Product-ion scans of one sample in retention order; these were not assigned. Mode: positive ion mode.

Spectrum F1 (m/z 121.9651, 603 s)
**++++, 60-100%** 121.9648
**++, 5-25%** 81.0450

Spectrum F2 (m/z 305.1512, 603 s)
**++++, 60-100%** 303.1380, 168.0365, 212.2404
**+++, 25-60%** 151.0142, 87.9794, 188.1147, 170.9601, 190.0209, 171.0464, 187.0598, 155.9654, 184.0489, 91.0545, 238.9534, 152.0096, 303.3100, 90.9755, 302.8539, 247.0701
**++, 5-25%** 178.9568

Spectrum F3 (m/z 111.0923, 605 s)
**++++, 60-100%** 111.0905
**++, 5-25%** 110.0733, 111.0667
**+, 0-5%** 111.0464

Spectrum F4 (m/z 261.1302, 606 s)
**++++, 60-100%** 261.1317
**++, 5-25%** 242.9676, 135.0862
**+, 0-5%** 163.1236, 90.9666, 130.9460, 164.1107, 136.0864

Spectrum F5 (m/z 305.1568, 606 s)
**++++, 60-100%** 305.1573
**++, 5-25%** 91.0510, 212.2348, 303.1418, 190.0198, 87.9750, 212.1721, 215.0038, 295.7766, 152.0014
**+, 0-5%** 170.0287, 82.0260, 108.0596, 245.0684, 303.1124, 213.2408, 104.0110, 303.3073, 80.9455, 198.2194

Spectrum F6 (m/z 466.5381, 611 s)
**++++, 60-100%** 466.5350
**++, 5-25%** 233.0252, 464.5389, 198.0249
**+, 0-5%** 378.6914, 242.2936, 347.1875, 148.1238, 212.2346, 95.0850, 226.9473, 230.9948, 195.1186, 163.1441, 123.0412, 170.0405, 464.3738, 147.0161, 270.0658, 271.3135, 254.0533, 398.8946

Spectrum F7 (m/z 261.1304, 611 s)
**++++, 60-100%** 261.1310
**++, 5-25%** 90.9784, 126.0256
**+, 0-5%** 244.0377, 162.9973, 203.0906, 202.0503, 158.9600, 216.9977

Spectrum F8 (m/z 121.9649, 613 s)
**++++, 60-100%** 121.9674
**++, 5-25%** 94.0674, 82.0645

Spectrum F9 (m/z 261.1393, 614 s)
**++++, 60-100%** 90.9788, 191.0947
**+++, 25-60%** 126.0230, 123.0451, 161.1048, 158.9659, 138.0592, 189.0914

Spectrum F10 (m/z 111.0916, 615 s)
**++++, 60-100%** 111.0911
**++, 5-25%** 91.0514

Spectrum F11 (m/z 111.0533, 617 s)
**++++, 60-100%** 111.0905
**+++, 25-60%** 110.0703
**++, 5-25%** 111.0684, 110.0972

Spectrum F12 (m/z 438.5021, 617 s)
**++++, 60-100%** 438.5060
**++, 5-25%** 98.9832, 226.9580, 87.9746, 233.0245, 369.0074, 116.9915, 227.9587, 177.1744, 158.9614, 163.0018, 393.3175, 100.9845, 279.1866, 436.2224, 87.0438, 259.1054, 379.2179
**+, 0-5%** 285.8206, 301.0083, 301.9937, 147.0132

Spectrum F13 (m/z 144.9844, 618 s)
**++++, 60-100%** 121.9658
**+++, 25-60%** 144.9814
**++, 5-25%** 131.9606

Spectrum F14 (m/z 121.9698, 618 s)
**++++, 60-100%** 82.0609, 95.0613

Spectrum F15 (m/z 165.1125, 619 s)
**++++, 60-100%** 124.0865, 165.1106
**+++, 25-60%** 148.0879, 83.0596
**++, 5-25%** 84.0429, 125.0663, 149.0803, 147.0830, 123.0723
**+, 0-5%** 150.1010

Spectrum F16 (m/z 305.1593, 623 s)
**++++, 60-100%** 305.1576
**+++, 25-60%** 190.0193
**++, 5-25%** 212.2381, 87.9764, 104.0055, 91.0533, 168.0385, 303.1358, 258.0069, 170.0304, 191.0243, 206.1084, 155.9650, 90.9772, 303.1065, 174.1024, 224.1161, 289.1772, 247.7688, 164.0049, 169.0288, 213.2417

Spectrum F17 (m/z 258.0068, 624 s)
**++++, 60-100%** 90.9754
**+++, 25-60%** 104.0073
**++, 5-25%** 190.0240, 147.0145, 131.0580, 217.1051, 190.9034, 191.0160, 174.1107, 256.2627, 174.0879, 171.9958

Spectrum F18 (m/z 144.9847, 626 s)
**++++, 60-100%** 121.9656
**+++, 25-60%** 131.9605
**++, 5-25%** 144.9810

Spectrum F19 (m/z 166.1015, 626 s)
**++++, 60-100%** 166.0983, 124.0873
**++, 5-25%** 125.0895
**+, 0-5%** 148.0790, 125.0735

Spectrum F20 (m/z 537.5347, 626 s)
**++++, 60-100%** 282.2783, 537.5393
**+++, 25-60%** 283.2827
**++, 5-25%** 479.3214, 163.0001, 299.3091, 256.2662, 101.0724, 189.0471, 218.9177, 283.2340, 365.1816, 273.0723, 296.0654, 236.9795, 219.0060, 281.2911, 362.9917, 169.0382, 252.8822, 332.0010, 397.2322

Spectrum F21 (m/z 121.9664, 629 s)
**++++, 60-100%** 121.9650
**++, 5-25%** 83.0585, 81.9804, 95.0600

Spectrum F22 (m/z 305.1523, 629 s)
**++++, 60-100%** 190.0188, 212.2400, 87.9708, 303.1440, 168.0403, 151.0111
**+++, 25-60%** 213.2394, 303.0987, 147.0130, 91.0549, 246.1238, 106.0049, 118.9837, 236.9921

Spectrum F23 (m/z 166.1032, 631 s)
**++++, 60-100%** 124.0861
**++, 5-25%** 125.0870, 148.0878

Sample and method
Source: Homo sapiens
MS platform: maXis
Study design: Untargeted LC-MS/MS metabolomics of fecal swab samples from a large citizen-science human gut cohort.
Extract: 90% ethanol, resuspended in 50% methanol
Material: feces
Clinical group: healthy
Data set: AmericanGut3K dataset
